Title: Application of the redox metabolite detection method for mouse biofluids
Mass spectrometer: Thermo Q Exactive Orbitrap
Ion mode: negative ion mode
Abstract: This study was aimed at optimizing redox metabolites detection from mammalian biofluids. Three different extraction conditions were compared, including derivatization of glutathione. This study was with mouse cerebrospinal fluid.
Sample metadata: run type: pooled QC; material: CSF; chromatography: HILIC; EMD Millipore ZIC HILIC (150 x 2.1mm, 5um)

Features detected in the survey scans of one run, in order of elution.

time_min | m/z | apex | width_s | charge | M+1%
15.48 | 115.077 | 3.1e5 | 20 | - | -
15.48 | 90.972 | 1.9e5 | 14 | - | -
15.48 | 100.986 | 1.8e5 | 17 | - | -
15.48 | 101.062 | 1.5e5 | 14 | - | -
15.48 | 86.000 | 1.2e5 | 32 | - | -
15.48 | 206.951 | 9.8e4 | 134 | - | -
15.48 | 96.978 | 7.5e4 | 8 | - | -
15.48 | 121.041 | 2.7e4 | 125 | - | -
15.48 | 312.175 | 2.7e4 | 8 | - | -
15.51 | 166.041 | 3.3e4 | 134 | - | -
15.51 | 276.934 | 2.3e4 | 7 | - | -
15.54 | 320.898 | 3.6e4 | 8 | - | -
15.54 | 220.148 | 3.2e4 | 8 | - | -
15.55 | 282.254 | 3.3e4 | 17 | - | -
15.56 | 89.025 | 2.2e5 | 12 | - | -
15.56 | 185.113 | 1.1e5 | 190 | - | -
15.59 | 93.019 | 2.9e4 | 9 | - | -
15.59 | 159.104 | 2.6e4 | 11 | - | -
15.61 | 325.186 | 1.5e5 | 139 | - | -
15.61 | 313.933 | 4.1e4 | 30 | - | -
15.64 | 232.926 | 8.3e4 | 202 | - | -
15.64 | 235.955 | 2.8e4 | 7 | - | -
15.66 | 121.030 | 2.4e5 | 6 | - | -
15.66 | 89.025 | 2.1e5 | 5 | 1 | 7
15.66 | 235.122 | 4.2e4 | 40 | - | -
15.66 | 159.067 | 3.1e4 | 38 | - | -
15.66 | 158.977 | 2.3e4 | 33 | - | -
15.69 | 128.036 | 1.5e5 | 24 | - | -
15.69 | 253.218 | 7.0e4 | 172 | 1 | 20
15.69 | 107.051 | 3.0e4 | 30 | - | -
15.71 | 73.030 | 7.4e4 | 275 | - | -
15.71 | 169.099 | 2.3e4 | 101 | - | -
15.71 | 114.937 | 2.3e4 | 51 | - | -
15.76 | 94.993 | 1.8e5 | 30 | - | -
15.76 | 281.250 | 1.6e5 | 228 | - | -
15.79 | 133.088 | 7.4e4 | 217 | - | -
15.79 | 371.069 | 4.0e4 | 227 | - | -
15.81 | 115.077 | 2.9e5 | 18 | - | -
15.81 | 90.972 | 1.8e5 | 17 | - | -
15.81 | 128.998 | 1.2e5 | 44 | - | -
15.81 | 138.942 | 2.5e4 | 27 | - | -
15.84 | 131.072 | 2.3e4 | 127 | - | -
15.86 | 147.031 | 1.1e5 | 128 | - | -
15.86 | 129.020 | 1.0e5 | 198 | - | -
15.86 | 158.128 | 6.0e4 | 181 | - | -
15.86 | 166.024 | 2.3e4 | 65 | - | -
15.86 | 83.014 | 2.2e4 | 72 | - | -
15.89 | 117.020 | 1.5e5 | 44 | - | -
15.89 | 109.041 | 3.6e4 | 54 | - | -
15.89 | 123.057 | 2.6e4 | 181 | - | -
15.91 | 89.025 | 2.5e5 | 15 | - | -
15.91 | 100.986 | 1.9e5 | 9 | - | -
15.91 | 88.004 | 7.9e4 | 62 | - | -
15.91 | 224.083 | 3.2e4 | 11 | - | -
15.91 | 169.124 | 2.5e4 | 51 | - | -
15.94 | 90.971 | 2.1e5 | 6 | - | -
15.94 | 168.083 | 9.6e4 | 32 | - | -
15.96 | 121.030 | 2.9e5 | 15 | - | -
15.96 | 87.045 | 1.3e5 | 32 | - | -
15.96 | 120.973 | 5.3e4 | 112 | - | -
15.96 | 170.030 | 4.2e4 | 131 | - | -
15.99 | 74.994 | 5.0e4 | 56 | - | -
15.99 | 112.041 | 2.4e4 | 21 | - | -
15.99 | 221.119 | 2.3e4 | 17 | - | -
16.04 | 90.972 | 1.7e5 | 6 | - | -
16.06 | 94.993 | 2.0e5 | 12 | - | -
16.06 | 122.968 | 1.1e5 | 21 | - | -
16.06 | 177.093 | 8.3e4 | 198 | - | -
16.06 | 264.162 | 7.2e4 | 172 | - | -
16.06 | 112.986 | 4.1e4 | 65 | - | -
16.06 | 185.119 | 3.3e4 | 146 | - | -
16.06 | 157.052 | 2.4e4 | 14 | - | -
16.06 | 296.885 | 2.3e4 | 5 | - | -
16.09 | 135.031 | 2.5e5 | 6 | - | -
16.09 | 100.986 | 1.7e5 | 12 | - | -
16.09 | 223.029 | 7.0e4 | 138 | - | -
16.09 | 183.103 | 2.7e4 | 20 | - | -
16.11 | 293.177 | 1.1e5 | 228 | - | -
16.11 | 80.966 | 1.1e5 | 44 | - | -
16.11 | 151.041 | 1.1e5 | 44 | - | -
16.11 | 86.000 | 7.2e4 | 38 | - | -
16.11 | 166.055 | 6.8e4 | 50 | - | -
16.16 | 128.036 | 1.7e5 | 51 | - | -
16.16 | 144.976 | 2.3e4 | 127 | - | -
16.19 | 101.062 | 1.3e5 | 12 | - | -
16.19 | 128.998 | 1.2e5 | 148 | - | -
16.19 | 115.041 | 8.9e4 | 11 | - | -
16.19 | 173.083 | 2.5e4 | 81 | - | -
16.21 | 93.020 | 2.5e4 | 11 | - | -
16.26 | 220.938 | 3.5e4 | 15 | - | -
16.29 | 90.972 | 2.0e5 | 9 | - | -
16.29 | 122.969 | 1.1e5 | 12 | - | -
16.29 | 95.981 | 9.0e4 | 30 | - | -
16.29 | 166.055 | 6.4e4 | 23 | - | -
16.29 | 249.151 | 6.3e4 | 226 | - | -
16.31 | 87.046 | 1.3e5 | 12 | - | -
16.31 | 129.093 | 1.1e5 | 12 | - | -
16.33 | 362.996 | 1.8e5 | 4 | - | -
16.33 | 306.988 | 1.8e5 | 3 | - | -
16.33 | 275.015 | 1.5e5 | 3 | - | -
